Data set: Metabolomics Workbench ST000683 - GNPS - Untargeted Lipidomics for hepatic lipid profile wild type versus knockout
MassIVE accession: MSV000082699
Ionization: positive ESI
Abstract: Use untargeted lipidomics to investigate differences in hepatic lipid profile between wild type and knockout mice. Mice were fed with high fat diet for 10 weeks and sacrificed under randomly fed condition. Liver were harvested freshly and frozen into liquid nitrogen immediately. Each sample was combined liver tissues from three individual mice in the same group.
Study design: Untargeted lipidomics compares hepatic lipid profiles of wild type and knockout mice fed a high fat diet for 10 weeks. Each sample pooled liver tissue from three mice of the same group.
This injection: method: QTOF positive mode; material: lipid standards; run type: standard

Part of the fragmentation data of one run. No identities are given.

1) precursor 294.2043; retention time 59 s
strong (>30%): 161.096 221.116 294.209 277.178 203.108
medium (5-30%): 277.236 179.106 165.055 175.108 238.142 277.205 277.100 235.169
weak (<5%): 151.097 157.051 160.090 113.954 57.073 201.125 183.117 146.071 276.194 131.084 133.097 259.115 115.044 133.065 277.259

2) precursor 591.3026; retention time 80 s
strong (>30%): 591.304
medium (5-30%): 574.399
weak (<5%): 448.262 133.084 59.063 292.238 163.076 177.115 447.270 313.234 336.266 573.444 291.240 221.129 89.061 247.203 335.137 313.175 556.321 531.888 248.201 164.076 470.222 451.006 427.010 393.182

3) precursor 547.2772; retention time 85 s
strong (>30%): 547.278
medium (5-30%): 530.372 59.063
weak (<5%): 403.229 133.085 292.230 486.983 404.250 291.232 487.227 404.236 89.059 545.547 248.209 177.110 209.122 134.089 336.255 487.128 269.198 503.192 248.226 247.199 221.141 119.085 336.291

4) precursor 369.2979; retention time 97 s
strong (>30%): 351.293 333.289 305.280 327.216
medium (5-30%): 301.139 350.224 309.200 213.072 97.103 88.117 308.956 95.084 88.109 333.265 273.249 266.982 235.046 226.141 213.063

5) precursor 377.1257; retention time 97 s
strong (>30%): 256.964
medium (5-30%): 377.128 261.041 217.053
weak (<5%): 317.018 342.273 98.979 256.162 298.896 317.038

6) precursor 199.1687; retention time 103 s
strong (>30%): 98.975 158.012 157.973
medium (5-30%): 98.961 116.948 140.002 180.979 115.049 57.935 97.989 54.988 139.090 157.097 85.941 138.969
weak (<5%): 71.955 127.085 74.096 157.131 99.976 139.018 126.968 88.116 99.009 181.016 113.982 140.035 171.110

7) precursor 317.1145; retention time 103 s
strong (>30%): 256.962 317.116
medium (5-30%): 98.975 258.254 282.253 300.275
weak (<5%): 196.947 299.244 213.059 154.935 59.063 196.915 257.044 197.085 155.073 300.226 196.980 246.225 214.956 300.204

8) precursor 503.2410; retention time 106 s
strong (>30%): 503.240
medium (5-30%): 323.216 119.085 105.070 383.186 486.339 406.369 383.237 301.149 406.348 133.066 442.971 291.237 129.051
weak (<5%): 383.165 369.165 293.101 195.125 338.964 459.152 229.084 382.944 119.049 339.029 149.026 225.130 486.368 450.344

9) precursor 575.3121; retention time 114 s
strong (>30%): 575.311
medium (5-30%): 279.158 280.162 149.023 59.063 205.085
weak (<5%): 206.091 150.027 515.215 297.236 428.288 558.414 301.152 297.183 532.322 412.316 517.380 515.290 514.997 329.156

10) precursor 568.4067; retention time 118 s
strong (>30%): 510.355
medium (5-30%): 568.408 184.073 492.344
weak (<5%): 104.107

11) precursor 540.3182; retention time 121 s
strong (>30%): 540.321
medium (5-30%): 104.109 203.007 262.081 473.273 510.789
weak (<5%): 238.879 162.944 505.360 489.227 481.228 86.094 261.114 523.424 445.193 59.064 184.077 532.359 329.256 327.206 327.290 262.118

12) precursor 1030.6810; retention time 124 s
strong (>30%): 1030.682
medium (5-30%): 1019.703 532.337 510.357
weak (<5%): 1020.725 533.331 104.106 492.334 994.960 938.555 939.569 534.348 1027.381 1020.682 1020.758 1015.900 473.261

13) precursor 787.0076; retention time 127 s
strong (>30%): 532.335
medium (5-30%): 787.009 533.333 473.257 727.299 624.182 727.227
weak (<5%): 618.313 727.265 104.108 474.257 624.143 622.761 727.183 527.370 645.292 725.256

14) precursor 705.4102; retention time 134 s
strong (>30%): 705.408
medium (5-30%): 645.127 645.287
weak (<5%): 59.063

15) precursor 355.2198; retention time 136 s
strong (>30%): 295.194
medium (5-30%): 355.220 295.068 296.203 149.023
weak (<5%): 338.305 59.063 235.046 279.166 190.906 205.081

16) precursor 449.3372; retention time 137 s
strong (>30%): 449.337 59.062
weak (<5%): 88.112 301.144 307.167 175.113 391.173 389.044 387.169 238.953 171.150 431.238 389.167 171.059

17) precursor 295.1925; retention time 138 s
strong (>30%): 295.194
medium (5-30%): 235.056
weak (<5%): 151.115 85.035 222.123 161.096 149.023 162.094 277.143 137.093 197.084 184.072 175.116 123.079 110.972 235.166 156.924 162.104 169.097 165.051 153.092 95.052

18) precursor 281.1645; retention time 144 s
strong (>30%): 151.028 150.027 149.023
medium (5-30%): 281.164 207.090 206.090
weak (<5%): 121.029 123.032 205.087 219.085 122.033

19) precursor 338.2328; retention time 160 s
strong (>30%): 59.063
medium (5-30%): 60.066 60.083 149.018
weak (<5%): 88.115 233.162 101.071

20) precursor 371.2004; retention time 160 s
strong (>30%): 371.199 59.063
medium (5-30%): 268.968 88.113 197.101 311.015 129.056
weak (<5%): 354.337 293.012 285.192 251.033 197.081 135.076

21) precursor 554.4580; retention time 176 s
strong (>30%): 554.462 371.101 355.071 537.436
medium (5-30%): 223.063 281.051 266.999 207.032 537.147 519.136
weak (<5%): 327.200 297.083 133.086 341.023 177.112 445.125 429.091

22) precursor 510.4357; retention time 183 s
strong (>30%): 510.435 493.408
medium (5-30%): 184.072 492.338 475.364 104.109
weak (<5%): 409.265 177.115 299.289 133.085 327.298 343.317 89.060 283.167 283.159 409.339 125.108 449.388 124.999

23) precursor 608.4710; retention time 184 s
strong (>30%): 608.467 309.279 591.437
medium (5-30%): 411.363 313.145 205.084 429.364
weak (<5%): 591.352 546.921 149.022 133.091 330.169 59.061 591.328 548.926 488.793 433.198

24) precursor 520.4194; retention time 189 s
strong (>30%): 309.279 520.416
medium (5-30%): 503.392 476.366 503.299

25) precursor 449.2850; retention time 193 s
strong (>30%): 367.281 449.285 59.063
medium (5-30%): 389.265 104.991 315.227
weak (<5%): 185.152

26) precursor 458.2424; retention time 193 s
strong (>30%): 458.245 324.184 327.292
medium (5-30%): 440.243 206.000 441.319 440.332 153.015 398.227 441.289 423.355
weak (<5%): 342.262 315.194 441.339 145.973 346.943 324.212 205.192 423.323 57.074

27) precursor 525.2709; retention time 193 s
strong (>30%): 465.252 525.273
medium (5-30%): 391.217 405.230 213.003 367.280
weak (<5%): 451.225

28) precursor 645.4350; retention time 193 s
strong (>30%): 301.141
medium (5-30%): 645.431 367.283

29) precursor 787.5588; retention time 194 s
strong (>30%): 787.559 443.266 727.536
medium (5-30%): 309.210 383.248 653.502 635.495
weak (<5%): 401.256

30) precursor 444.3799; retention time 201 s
strong (>30%): 444.379 59.063
weak (<5%): 310.218 427.379 309.211 324.226 185.113 340.016 409.319

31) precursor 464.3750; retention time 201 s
strong (>30%): 464.376 74.098
medium (5-30%): 447.362 429.086
weak (<5%): 297.274 171.137 343.015 391.282 447.108 431.103 382.325 223.062 88.114 149.025 429.354 102.132 341.016 207.026 447.297 446.232 429.381 423.337 207.037 235.047 411.290 363.194 183.107

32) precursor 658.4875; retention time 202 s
strong (>30%): 658.487 385.222
medium (5-30%): 623.449 467.373 367.213 469.350 483.370 453.356 213.113 227.127
weak (<5%): 641.470 641.496 313.277 157.085 239.238 640.492 109.100 641.444 155.108 439.343 598.176

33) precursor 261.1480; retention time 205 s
strong (>30%): 98.975 99.980
medium (5-30%): 160.006 160.035 261.150 140.006 220.100 158.997 141.022 141.036 139.996 216.967 201.026 159.039 141.004 220.064 201.060
weak (<5%): 160.045 159.031 219.057 200.982

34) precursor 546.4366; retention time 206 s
strong (>30%): 511.399
medium (5-30%): 341.307 227.129 529.381 529.354 529.402 245.136
weak (<5%): 171.107 403.238 291.240 399.276 409.332 544.691 427.308

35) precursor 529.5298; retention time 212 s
strong (>30%): 256.263 529.530

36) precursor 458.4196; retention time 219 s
strong (>30%): 458.418 88.113 398.294
medium (5-30%): 441.324 364.987 315.181 153.017 301.136 324.226 423.325 423.303 125.024
weak (<5%): 121.060 339.325 286.168 291.229 165.091 375.205 346.959 173.038 285.173 180.111 277.171 59.065 417.252 398.084 398.208 285.157

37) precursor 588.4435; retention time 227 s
strong (>30%): 588.445 553.408 483.365 383.316
medium (5-30%): 315.179 227.126
weak (<5%): 171.100 571.409 309.280 313.278 198.122 239.235 88.111

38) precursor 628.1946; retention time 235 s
strong (>30%): 371.101 355.070 628.194
medium (5-30%): 445.120 223.063 267.000 281.051 341.018 429.089 593.156 297.083 207.032 611.168
weak (<5%): 241.075

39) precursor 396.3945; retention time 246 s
strong (>30%): 396.393 59.063
medium (5-30%): 118.123 379.304 295.191
weak (<5%): 336.128 338.341 118.086

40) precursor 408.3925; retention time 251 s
strong (>30%): 149.023 391.284
medium (5-30%): 167.033 279.159
weak (<5%): 261.147 71.087 113.133

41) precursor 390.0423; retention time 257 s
strong (>30%): 373.322 355.277
medium (5-30%): 149.022 129.054 261.205 242.183 259.180 147.068 311.287 149.073 131.058 271.963 355.296 373.366 355.254 150.028 111.043 373.243 352.116 349.087 372.334 88.114 130.058 263.231 253.250 243.179 223.047
weak (<5%): 112.049

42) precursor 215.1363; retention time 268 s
strong (>30%): 113.951 154.976 173.129
medium (5-30%): 131.080 131.960 69.962 154.934 173.092 174.008 198.129 197.121 71.942 89.035
weak (<5%): 198.151 155.997 180.063 179.070 156.077 196.948 159.091 172.942 123.082 86.059 181.125 173.990 128.064 155.117 112.923

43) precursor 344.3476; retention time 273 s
strong (>30%): 344.349 327.078
medium (5-30%): 327.006 327.198 98.985 303.152
weak (<5%): 251.001 215.025 174.991 233.036 152.062 251.044 88.114 153.067 285.167 327.250 229.101

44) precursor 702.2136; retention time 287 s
strong (>30%): 702.214 371.102 355.070 429.089 445.120
medium (5-30%): 341.018 281.052 667.180 223.064 266.999 297.083
weak (<5%): 369.228 519.136 207.033 467.369 315.096 453.353 667.516 685.182 651.143 463.131 503.104 389.110 147.065 324.989 221.084 149.044

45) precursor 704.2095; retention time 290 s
strong (>30%): 704.212
medium (5-30%): 357.070 431.087 447.118 373.098 371.103 355.071 372.101 669.183 356.071 429.087 445.116 446.116 343.014 430.091 669.155
weak (<5%): 341.022 281.051 223.065 297.082 267.001 342.021 299.084 687.477 521.137 282.058 268.997 225.060

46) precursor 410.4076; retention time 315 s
strong (>30%): 410.409 393.292 149.023 132.138 150.026 59.063
medium (5-30%): 151.027 392.288 168.036 352.351 167.035 169.041 393.376 281.167
weak (<5%): 308.943 280.161 262.147 375.245 88.115 327.163 113.132 357.264 350.350 86.097 375.289 369.213 366.823 71.088

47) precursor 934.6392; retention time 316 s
strong (>30%): 934.641
medium (5-30%): 749.424 693.364 527.301 731.415 637.298 805.488 471.239
weak (<5%): 675.355 581.237 415.174 619.290 861.547 563.227 583.362 639.424 787.478 843.538 899.604 917.610

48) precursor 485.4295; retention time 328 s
strong (>30%): 485.427
medium (5-30%): 59.063 468.372
weak (<5%): 483.874 468.417 467.475 425.398 324.222 219.085 467.376 317.086 450.432 425.350 468.443 365.006

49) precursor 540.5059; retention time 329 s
strong (>30%): 540.505
medium (5-30%): 59.063 523.417 523.451 523.377 522.457
weak (<5%): 165.084 253.105 88.114 505.449 191.106 235.097 463.375 209.121 261.114 372.973 522.425 505.407 487.395 379.148 193.083 522.972 482.458 271.115 262.157 376.852 211.097 523.335

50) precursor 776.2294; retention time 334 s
strong (>30%): 776.233 371.103 355.068
medium (5-30%): 445.122 281.052 429.089 341.020 503.104 741.205 266.998 297.082 519.149 741.179
weak (<5%): 223.062 193.081 389.108 653.525 498.413 759.590 415.027 716.100 699.399 445.149 591.525 313.148 463.381 73.048 221.082

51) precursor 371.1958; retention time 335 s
strong (>30%): 59.062 129.054 371.200 147.067
medium (5-30%): 259.196 354.329 228.130 111.044 197.109 241.175 179.093 354.377 101.062 88.115 354.365 266.981 354.281 250.995 294.019 293.167 241.190
weak (<5%): 285.162 57.072 55.056 355.218
